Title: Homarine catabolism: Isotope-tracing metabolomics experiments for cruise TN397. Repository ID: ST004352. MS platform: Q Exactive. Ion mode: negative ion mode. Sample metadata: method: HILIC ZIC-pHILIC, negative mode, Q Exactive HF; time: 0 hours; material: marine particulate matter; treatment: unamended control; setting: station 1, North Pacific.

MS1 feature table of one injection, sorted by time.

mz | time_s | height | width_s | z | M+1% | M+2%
138.066 | 964 | 2.9e5 | 13 | - | - | -
144.056 | 964 | 2.9e5 | 13 | - | - | -
89.013 | 964 | 2.9e5 | 10 | - | - | -
125.035 | 964 | 2.8e5 | 9 | - | - | -
172.062 | 964 | 2.7e5 | 9 | - | - | -
73.016 | 964 | 2.7e5 | 9 | - | - | -
67.029 | 964 | 2.7e5 | 13 | - | - | -
146.072 | 964 | 2.6e5 | 11 | - | - | -
69.008 | 964 | 2.6e5 | 13 | - | - | -
137.035 | 964 | 2.4e5 | 14 | - | - | -
135.055 | 964 | 2.4e5 | 9 | - | - | -
96.056 | 964 | 2.3e5 | 14 | - | - | -
160.051 | 964 | 2.2e5 | 11 | - | - | -
152.046 | 964 | 2.0e5 | 10 | - | - | -
146.035 | 964 | 1.9e5 | 9 | - | - | -
76.003 | 964 | 1.9e5 | 9 | - | - | -
190.073 | 964 | 1.8e5 | 10 | - | - | -
140.046 | 964 | 1.8e5 | 9 | - | - | -
110.043 | 964 | 1.7e5 | 12 | - | - | -
216.089 | 964 | 1.7e5 | 13 | - | - | -
96.008 | 964 | 1.6e5 | 14 | - | - | -
138.030 | 964 | 1.6e5 | 9 | - | - | -
139.050 | 964 | 1.6e5 | 13 | - | - | -
123.019 | 964 | 1.5e5 | 14 | - | - | -
104.024 | 964 | 1.5e5 | 9 | - | - | -
110.024 | 964 | 1.5e5 | 10 | - | - | -
161.083 | 964 | 1.4e5 | 10 | - | - | -
164.046 | 964 | 1.3e5 | 9 | - | - | -
158.046 | 964 | 1.2e5 | 19 | - | - | -
150.030 | 964 | 1.2e5 | 10 | - | - | -
204.089 | 964 | 1.2e5 | 9 | - | - | -
162.078 | 964 | 1.2e5 | 12 | - | - | -
156.056 | 964 | 1.2e5 | 10 | - | - | -
112.039 | 964 | 1.1e5 | 23 | - | - | -
151.051 | 964 | 1.1e5 | 14 | - | - | -
191.057 | 964 | 1.0e5 | 34 | - | - | -
164.082 | 964 | 1.0e5 | 10 | - | - | -
178.062 | 964 | 1.0e5 | 38 | - | - | -
203.093 | 964 | 9.5e4 | 21 | - | - | -
158.072 | 964 | 9.3e4 | 13 | - | - | -
117.045 | 964 | 9.0e4 | 30 | - | - | -
196.062 | 964 | 8.7e4 | 10 | - | - | -
230.105 | 964 | 8.5e4 | 11 | - | - | -
84.044 | 964 | 8.4e4 | 29 | - | - | -
176.046 | 964 | 8.1e4 | 13 | - | - | -
177.041 | 964 | 8.1e4 | 9 | - | - | -
176.082 | 964 | 8.1e4 | 33 | - | - | -
211.073 | 964 | 6.2e4 | 10 | - | - | -
203.057 | 964 | 6.1e4 | 7 | - | - | -
168.077 | 964 | 6.1e4 | 9 | - | - | -
103.039 | 964 | 5.6e4 | 17 | - | - | -
108.032 | 964 | 5.2e4 | 7 | - | - | -
164.057 | 964 | 5.2e4 | 7 | - | - | -
139.062 | 964 | 5.2e4 | 13 | - | - | -
185.046 | 964 | 5.0e4 | 11 | - | - | -
170.047 | 964 | 4.9e4 | 13 | - | - | -
226.869 | 964 | 4.8e4 | 39 | - | - | -
218.068 | 964 | 4.8e4 | 12 | - | - | -
102.019 | 964 | 4.4e4 | 13 | - | - | -
124.051 | 965 | 5.5e5 | 14 | - | - | -
133.051 | 965 | 5.5e5 | 13 | - | - | -
157.051 | 965 | 5.1e5 | 9 | 1 | 11 | -
159.067 | 965 | 5.0e5 | 13 | 1 | 8 | -
116.024 | 965 | 2.7e5 | 13 | - | - | -
189.078 | 965 | 2.7e5 | 12 | - | - | -
119.024 | 965 | 2.6e5 | 9 | - | - | -
177.078 | 965 | 2.5e5 | 13 | - | - | -
84.019 | 965 | 2.3e5 | 9 | - | - | -
108.056 | 965 | 2.3e5 | 10 | - | - | -
161.046 | 965 | 2.2e5 | 13 | - | - | -
133.040 | 965 | 2.1e5 | 13 | - | - | -
187.062 | 965 | 1.9e5 | 14 | - | - | -
173.083 | 965 | 1.8e5 | 12 | - | - | -
198.078 | 965 | 1.8e5 | 9 | - | - | -
117.020 | 965 | 1.7e5 | 7 | - | - | -
166.062 | 965 | 1.6e5 | 12 | - | - | -
160.062 | 965 | 1.4e5 | 10 | - | - | -
201.078 | 965 | 1.4e5 | 9 | - | - | -
165.077 | 965 | 1.3e5 | 9 | - | - | -
94.004 | 965 | 1.2e5 | 9 | - | - | -
188.057 | 965 | 1.1e5 | 12 | - | - | -
185.083 | 965 | 1.1e5 | 10 | - | - | -
154.061 | 965 | 9.8e4 | 9 | - | - | -
115.029 | 965 | 9.4e4 | 18 | - | - | -
142.040 | 965 | 9.2e4 | 40 | - | - | -
94.040 | 965 | 9.0e4 | 10 | - | - | -
143.035 | 965 | 7.0e4 | 13 | - | - | -
239.105 | 965 | 6.9e4 | 7 | - | - | -
141.066 | 965 | 6.6e4 | 13 | - | - | -
176.057 | 965 | 6.6e4 | 14 | - | - | -
178.073 | 965 | 6.5e4 | 15 | - | - | -
237.089 | 965 | 5.2e4 | 9 | - | - | -
187.098 | 965 | 4.8e4 | 9 | - | - | -
109.051 | 965 | 4.4e4 | 13 | - | - | -
172.051 | 965 | 4.3e4 | 16 | - | - | -
155.045 | 965 | 4.3e4 | 13 | - | - | -
159.030 | 966 | 8.6e4 | 8 | - | - | -
68.024 | 966 | 4.5e4 | 9 | - | - | -
61.036 | 966 | 1.1e5 | 14 | - | - | -
136.891 | 969 | 4.7e4 | 15 | - | - | -
61.001 | 971 | 3.0e5 | 10 | - | - | -
157.011 | 973 | 6.0e4 | 46 | - | - | -
94.992 | 977 | 5.0e4 | 42 | - | - | -
122.035 | 978 | 3.5e5 | 10 | - | - | -
115.006 | 978 | 5.1e4 | 28 | - | - | -
86.024 | 980 | 3.4e5 | 12 | - | - | -
119.035 | 981 | 5.0e4 | 31 | - | - | -
135.944 | 983 | 1.2e5 | 25 | - | - | -
95.979 | 983 | 1.8e5 | 180 | 1 | 15 | -
61.037 | 983 | 6.3e4 | 37 | - | - | -
82.040 | 989 | 5.4e5 | 10 | - | - | -
176.082 | 989 | 5.2e4 | 33 | - | - | -
82.960 | 990 | 5.8e4 | 22 | - | - | -
125.071 | 990 | 5.6e4 | 11 | - | - | -
61.043 | 990 | 4.7e4 | 9 | - | - | -
76.987 | 993 | 4.0e5 | 4 | - | - | -
214.080 | 994 | 6.9e4 | 35 | - | - | -
93.020 | 994 | 4.6e4 | 22 | - | - | -
237.124 | 995 | 5.0e4 | 74 | - | - | -
84.044 | 995 | 4.6e4 | 29 | - | - | -
86.024 | 996 | 4.3e5 | 37 | - | - | -
166.054 | 996 | 1.8e5 | 143 | - | - | -
61.004 | 996 | 7.4e4 | 36 | - | - | -
107.037 | 996 | 6.9e4 | 28 | - | - | -
135.019 | 996 | 5.5e4 | 58 | - | - | -
158.072 | 996 | 5.2e4 | 19 | - | - | -
68.024 | 996 | 5.1e4 | 17 | - | - | -
203.094 | 996 | 4.9e4 | 36 | - | - | -
150.959 | 996 | 4.8e4 | 6 | - | - | -
199.062 | 996 | 4.5e4 | 26 | - | - | -
164.065 | 997 | 4.5e4 | 9 | - | - | -
97.003 | 997 | 4.5e4 | 21 | - | - | -
144.975 | 999 | 4.3e4 | 36 | - | - | -
82.040 | 999 | 5.5e5 | 20 | - | - | -
243.100 | 999 | 4.4e4 | 7 | - | - | -
135.944 | 1000 | 1.5e5 | 19 | - | - | -
61.027 | 1000 | 8.5e4 | 27 | - | - | -
117.045 | 1000 | 5.1e4 | 55 | - | - | -
93.028 | 1000 | 5.1e4 | 38 | - | - | -
108.044 | 1000 | 5.0e4 | 28 | - | - | -
61.002 | 1002 | 3.3e5 | 4 | - | - | -
76.990 | 1002 | 1.6e5 | 118 | - | - | -
114.055 | 1002 | 4.9e4 | 40 | - | - | -
211.074 | 1002 | 4.5e4 | 17 | - | - | -
97.972 | 1004 | 5.1e4 | 39 | - | - | -
92.013 | 1004 | 4.5e4 | 10 | - | - | -
176.057 | 1004 | 4.5e4 | 32 | - | - | -
149.054 | 1006 | 6.1e4 | 38 | - | - | -
205.160 | 1006 | 6.0e4 | 71 | - | - | -
61.043 | 1009 | 5.5e4 | 8 | - | - | -
93.000 | 1009 | 4.5e4 | 33 | - | - | -
61.998 | 1010 | 1.2e5 | 27 | - | - | -
158.993 | 1010 | 4.5e4 | 10 | - | - | -
85.003 | 1011 | 4.6e4 | 9 | - | - | -
228.070 | 1012 | 5.2e4 | 98 | - | - | -
96.019 | 1012 | 4.5e4 | 40 | - | - | -
107.037 | 1014 | 5.7e4 | 14 | - | - | -
158.035 | 1014 | 4.5e4 | 46 | - | - | -
194.930 | 1014 | 4.5e4 | 9 | - | - | -
227.058 | 1017 | 5.3e4 | 8 | - | - | -
92.959 | 1017 | 4.5e4 | 10 | - | - | -
200.057 | 1019 | 4.7e4 | 16 | - | - | -
176.046 | 1019 | 4.3e4 | 22 | - | - | -
164.939 | 1020 | 5.8e4 | 42 | - | - | -
81.045 | 1020 | 5.1e5 | 30 | - | - | -
82.040 | 1020 | 5.0e5 | 7 | - | - | -
122.035 | 1020 | 4.9e5 | 42 | 1 | 6 | -
125.071 | 1020 | 4.4e4 | 10 | - | - | -
94.963 | 1022 | 4.6e4 | 66 | - | - | -
141.030 | 1024 | 4.8e4 | 26 | - | - | -
134.894 | 1025 | 1.9e5 | 44 | - | - | -
194.906 | 1025 | 1.4e5 | 43 | - | - | -
136.891 | 1025 | 6.4e4 | 11 | - | - | -
132.983 | 1027 | 2.5e5 | 69 | - | - | -
99.925 | 1027 | 5.2e4 | 20 | - | - | -
199.170 | 1028 | 4.5e4 | 19 | - | - | -
82.040 | 1029 | 4.9e5 | 15 | - | - | -
114.933 | 1029 | 6.7e4 | 17 | - | - | -
93.028 | 1029 | 4.4e4 | 26 | - | - | -
76.987 | 1030 | 4.0e5 | 4 | - | - | -
110.035 | 1030 | 3.2e5 | 30 | - | - | -
61.003 | 1030 | 7.7e4 | 16 | - | - | -
107.037 | 1030 | 6.9e4 | 27 | - | - | -
158.035 | 1030 | 5.4e4 | 7 | - | - | -
213.089 | 1032 | 5.1e4 | 13 | - | - | -
97.003 | 1032 | 4.6e4 | 30 | - | - | -
93.020 | 1033 | 4.9e4 | 14 | - | - | -
214.079 | 1033 | 4.3e4 | 7 | - | - | -
209.009 | 1034 | 3.4e5 | 11 | 1 | 8 | -
165.019 | 1034 | 1.4e5 | 9 | - | - | -
61.006 | 1034 | 4.6e4 | 8 | - | - | -
241.085 | 1034 | 4.4e4 | 9 | - | - | -
61.027 | 1035 | 8.4e4 | 11 | - | - | -
214.081 | 1036 | 8.1e4 | 21 | - | - | -
211.074 | 1037 | 4.8e4 | 10 | - | - | -
117.045 | 1038 | 4.4e4 | 15 | - | - | -
123.030 | 1038 | 4.4e4 | 14 | - | - | -
136.051 | 1039 | 4.9e5 | 24 | 1 | 11 | -
155.035 | 1039 | 4.4e4 | 7 | - | - | -
93.045 | 1040 | 5.2e4 | 19 | - | - | -
122.035 | 1042 | 4.2e5 | 16 | - | - | -
61.036 | 1042 | 9.9e4 | 27 | - | - | -
117.020 | 1042 | 9.4e4 | 7 | - | - | -
143.035 | 1042 | 5.5e4 | 32 | - | - | -
61.037 | 1043 | 6.5e4 | 23 | - | - | -
165.041 | 1043 | 4.3e4 | 7 | - | - | -
150.959 | 1045 | 5.6e4 | 75 | - | - | -
61.017 | 1046 | 4.5e5 | 6 | - | - | -
61.027 | 1046 | 7.2e4 | 9 | - | - | -
176.932 | 1047 | 4.3e4 | 15 | - | - | -
117.928 | 1048 | 1.6e5 | 14 | - | - | -
99.925 | 1048 | 6.5e4 | 7 | - | - | -
194.906 | 1049 | 1.6e5 | 14 | - | - | -
114.933 | 1049 | 7.7e4 | 10 | - | - | -
115.006 | 1049 | 4.5e4 | 56 | - | - | -
61.043 | 1050 | 4.8e4 | 7 | - | - | -
93.000 | 1050 | 4.3e4 | 50 | - | - | -
134.894 | 1053 | 4.4e5 | 10 | - | - | -
98.955 | 1053 | 1.9e5 | 5 | - | - | -
136.891 | 1053 | 9.4e4 | 15 | - | - | -
61.027 | 1053 | 7.2e4 | 13 | - | - | -
155.045 | 1053 | 4.6e4 | 37 | - | - | -
122.035 | 1054 | 4.5e5 | 21 | - | - | -
107.024 | 1054 | 3.8e5 | 18 | - | - | -
162.030 | 1054 | 4.3e4 | 11 | - | - | -
207.088 | 1055 | 4.3e4 | 21 | - | - | -
61.002 | 1056 | 3.0e5 | 5 | - | - | -
134.894 | 1057 | 9.4e4 | 17 | - | - | -
172.051 | 1057 | 4.5e4 | 9 | - | - | -
171.138 | 1058 | 4.7e4 | 25 | - | - | -
88.039 | 1058 | 4.4e4 | 10 | - | - | -
177.041 | 1058 | 4.4e4 | 6 | - | - | -
61.017 | 1059 | 4.9e5 | 13 | - | - | -
172.957 | 1059 | 5.8e4 | 45 | - | - | -
272.924 | 1059 | 5.6e4 | 32 | - | - | -
68.024 | 1059 | 4.6e4 | 7 | - | - | -
214.081 | 1061 | 8.0e4 | 12 | - | - | -
214.933 | 1061 | 5.6e4 | 10 | - | - | -
112.936 | 1063 | 1.2e5 | 12 | - | - | -
61.002 | 1065 | 3.0e5 | 4 | - | - | -
141.066 | 1065 | 5.3e4 | 37 | - | - | -
180.077 | 1066 | 4.4e4 | 11 | - | - | -
61.017 | 1068 | 4.9e5 | 6 | - | - | -
61.027 | 1069 | 9.5e4 | 21 | - | - | -
93.028 | 1069 | 5.2e4 | 31 | - | - | -
228.070 | 1070 | 5.9e4 | 16 | - | - | -
61.028 | 1071 | 5.1e4 | 6 | - | - | -
167.057 | 1071 | 4.7e4 | 32 | - | - | -
107.037 | 1072 | 9.5e4 | 18 | - | - | -
61.004 | 1072 | 7.3e4 | 15 | - | - | -
222.930 | 1072 | 6.4e4 | 64 | - | - | -
153.030 | 1072 | 4.3e4 | 25 | - | - | -
61.001 | 1073 | 4.4e5 | 4 | - | - | -
190.062 | 1073 | 4.5e4 | 6 | - | - | -
66.017 | 1074 | 6.5e4 | 23 | - | - | -
132.039 | 1074 | 5.2e4 | 7 | - | - | -
230.105 | 1074 | 4.6e4 | 24 | - | - | -
135.038 | 1074 | 4.6e4 | 10 | - | - | -
207.953 | 1074 | 4.4e4 | 8 | - | - | -
161.083 | 1075 | 9.5e4 | 30 | - | - | -
97.003 | 1075 | 6.5e4 | 21 | - | - | -
123.030 | 1075 | 5.9e4 | 23 | - | - | -
158.035 | 1075 | 5.8e4 | 25 | - | - | -
213.089 | 1075 | 5.6e4 | 11 | - | - | -
115.029 | 1076 | 6.7e4 | 25 | - | - | -
214.081 | 1077 | 7.9e4 | 16 | - | - | -
109.941 | 1077 | 4.4e4 | 13 | - | - | -
180.958 | 1079 | 6.2e4 | 39 | - | - | -
91.039 | 1079 | 6.1e4 | 34 | - | - | -
61.027 | 1080 | 8.5e4 | 5 | - | - | -
243.100 | 1080 | 4.5e4 | 9 | - | - | -
149.962 | 1080 | 4.5e4 | 21 | - | - | -
160.070 | 1080 | 4.4e4 | 19 | - | - | -
85.040 | 1081 | 6.6e4 | 21 | - | - | -
137.054 | 1083 | 5.4e4 | 17 | - | - | -
125.071 | 1083 | 4.9e4 | 40 | - | - | -
80.024 | 1084 | 5.9e4 | 39 | - | - | -
99.055 | 1085 | 4.6e4 | 7 | - | - | -
114.055 | 1086 | 5.3e4 | 34 | - | - | -
61.027 | 1087 | 9.2e4 | 12 | - | - | -
165.041 | 1087 | 5.3e4 | 11 | - | - | -
206.952 | 1088 | 1.3e5 | 48 | - | - | -
149.054 | 1088 | 7.3e4 | 29 | - | - | -
158.072 | 1088 | 5.9e4 | 38 | - | - | -
188.094 | 1088 | 4.8e4 | 23 | - | - | -
119.048 | 1088 | 4.7e4 | 6 | - | - | -
272.925 | 1088 | 4.6e4 | 17 | - | - | -
61.037 | 1089 | 8.6e4 | 39 | - | - | -
88.987 | 1089 | 5.2e4 | 27 | - | - | -
185.046 | 1089 | 5.0e4 | 40 | - | - | -
80.011 | 1091 | 4.8e4 | 5 | - | - | -
61.017 | 1091 | 3.3e5 | 10 | - | - | -
205.160 | 1091 | 4.9e4 | 13 | - | - | -
61.115 | 1092 | 2.7e5 | 18 | - | - | -
140.965 | 1092 | 1.3e5 | 101 | - | - | -
185.083 | 1092 | 1.3e5 | 15 | - | - | -
158.035 | 1092 | 8.5e4 | 22 | - | - | -
199.062 | 1092 | 7.6e4 | 14 | - | - | -
172.051 | 1092 | 6.8e4 | 30 | - | - | -
219.088 | 1092 | 6.6e4 | 16 | - | - | -
164.065 | 1092 | 6.3e4 | 20 | - | - | -
211.074 | 1092 | 6.0e4 | 42 | - | - | -
94.963 | 1092 | 5.3e4 | 18 | - | - | -
155.045 | 1092 | 5.0e4 | 22 | - | - | -
168.041 | 1092 | 4.6e4 | 29 | - | - | -
210.059 | 1093 | 1.6e5 | 28 | - | - | -
93.020 | 1093 | 1.2e5 | 9 | - | - | -
117.019 | 1093 | 1.0e5 | 9 | - | - | -
107.037 | 1093 | 8.6e4 | 7 | - | - | -
188.954 | 1093 | 7.3e4 | 43 | - | - | -
135.038 | 1093 | 5.2e4 | 25 | - | - | -
61.001 | 1094 | 3.9e5 | 9 | - | - | -
68.024 | 1094 | 1.0e5 | 36 | - | - | -
214.081 | 1094 | 1.0e5 | 17 | - | - | -
228.070 | 1094 | 7.0e4 | 30 | - | - | -
120.019 | 1095 | 1.3e5 | 21 | - | - | -
61.036 | 1095 | 1.2e5 | 33 | - | - | -
128.009 | 1095 | 6.2e4 | 11 | - | - | -
182.056 | 1095 | 6.0e4 | 11 | - | - | -
167.057 | 1095 | 5.9e4 | 13 | - | - | -
93.033 | 1096 | 2.4e5 | 170 | - | - | -
112.998 | 1096 | 1.9e5 | 55 | - | - | -
76.990 | 1096 | 1.9e5 | 86 | - | - | -
140.046 | 1096 | 1.7e5 | 30 | - | - | -
112.014 | 1096 | 1.0e5 | 27 | - | - | -
82.960 | 1096 | 8.5e4 | 42 | - | - | -
136.014 | 1096 | 5.7e4 | 17 | - | - | -
177.041 | 1096 | 5.5e4 | 63 | - | - | -
215.074 | 1097 | 1.2e5 | 19 | - | - | -
119.035 | 1097 | 6.5e4 | 22 | - | - | -
199.073 | 1097 | 6.4e4 | 34 | - | - | -
203.057 | 1097 | 4.4e4 | 23 | - | - | -
226.873 | 1098 | 4.3e4 | 13 | - | - | -
178.073 | 1099 | 5.2e4 | 11 | - | - | -
61.017 | 1100 | 4.0e5 | 7 | - | - | -
88.987 | 1100 | 5.2e4 | 29 | - | - | -
116.034 | 1101 | 8.8e4 | 16 | - | - | -
102.055 | 1101 | 8.0e4 | 13 | - | - | -
164.057 | 1101 | 4.4e4 | 10 | - | - | -
162.030 | 1102 | 7.8e4 | 23 | - | - | -
157.011 | 1102 | 7.5e4 | 193 | - | - | -
203.093 | 1102 | 7.5e4 | 16 | - | - | -
102.019 | 1102 | 5.0e4 | 21 | - | - | -
205.160 | 1102 | 4.9e4 | 30 | - | - | -
93.000 | 1102 | 4.8e4 | 35 | - | - | -
192.077 | 1102 | 4.5e4 | 6 | - | - | -
126.019 | 1102 | 4.4e4 | 10 | - | - | -
158.016 | 1102 | 4.3e4 | 6 | - | - | -
139.062 | 1102 | 4.3e4 | 11 | - | - | -
112.051 | 1102 | 4.3e4 | 34 | - | - | -
86.024 | 1103 | 5.5e5 | 109 | - | - | -
107.024 | 1103 | 4.7e5 | 45 | - | - | -
146.054 | 1103 | 7.8e4 | 25 | - | - | -
125.071 | 1103 | 5.9e4 | 34 | - | - | -
230.105 | 1103 | 5.9e4 | 6 | - | - | -
208.950 | 1103 | 5.4e4 | 16 | - | - | -
153.030 | 1103 | 5.3e4 | 43 | - | - | -
131.043 | 1103 | 4.5e4 | 23 | - | - | -
210.078 | 1104 | 8.8e4 | 20 | - | - | -
207.088 | 1104 | 4.8e4 | 33 | - | - | -
215.010 | 1104 | 4.3e4 | 12 | - | - | -
215.094 | 1104 | 4.4e4 | 17 | - | - | -
61.010 | 1105 | 5.1e4 | 8 | - | - | -
115.075 | 1107 | 3.1e5 | 83 | - | - | -
176.057 | 1107 | 9.8e4 | 19 | - | - | -
165.041 | 1107 | 7.2e4 | 24 | - | - | -
123.030 | 1107 | 7.1e4 | 32 | - | - | -
176.082 | 1107 | 6.9e4 | 40 | - | - | -
139.014 | 1107 | 5.8e4 | 7 | - | - | -
127.014 | 1107 | 5.5e4 | 31 | - | - | -
132.039 | 1107 | 4.9e4 | 21 | - | - | -
134.054 | 1107 | 4.7e4 | 9 | - | - | -
225.089 | 1109 | 7.2e4 | 96 | - | - | -
115.006 | 1109 | 7.1e4 | 63 | - | - | -
172.070 | 1111 | 4.5e4 | 6 | - | - | -
214.079 | 1112 | 6.9e4 | 13 | - | - | -
164.065 | 1112 | 5.1e4 | 8 | - | - | -
230.105 | 1113 | 6.3e4 | 21 | - | - | -
150.959 | 1113 | 5.2e4 | 21 | - | - | -
149.962 | 1113 | 4.8e4 | 12 | - | - | -
91.039 | 1113 | 4.8e4 | 34 | - | - | -
156.041 | 1113 | 4.3e4 | 20 | - | - | -
107.024 | 1114 | 3.6e5 | 5 | - | - | -
94.004 | 1114 | 1.4e5 | 7 | - | - | -
92.032 | 1114 | 1.3e5 | 65 | - | - | -
214.081 | 1114 | 8.5e4 | 28 | - | - | -
137.071 | 1114 | 4.9e4 | 19 | - | - | -
213.088 | 1115 | 7.0e4 | 18 | - | - | -
155.036 | 1115 | 6.3e4 | 45 | - | - | -
158.055 | 1115 | 4.7e4 | 13 | - | - | -
229.084 | 1115 | 4.5e4 | 24 | - | - | -
219.088 | 1115 | 4.4e4 | 10 | - | - | -
100.985 | 1116 | 1.4e5 | 282 | - | - | -
61.998 | 1117 | 1.4e5 | 155 | - | - | -
112.003 | 1118 | 5.9e4 | 14 | - | - | -
107.024 | 1118 | 5.1e5 | 4 | - | - | -
272.924 | 1118 | 7.4e4 | 27 | - | - | -
80.011 | 1118 | 4.5e4 | 6 | - | - | -
158.072 | 1119 | 8.1e4 | 11 | - | - | -
94.963 | 1119 | 5.3e4 | 82 | - | - | -
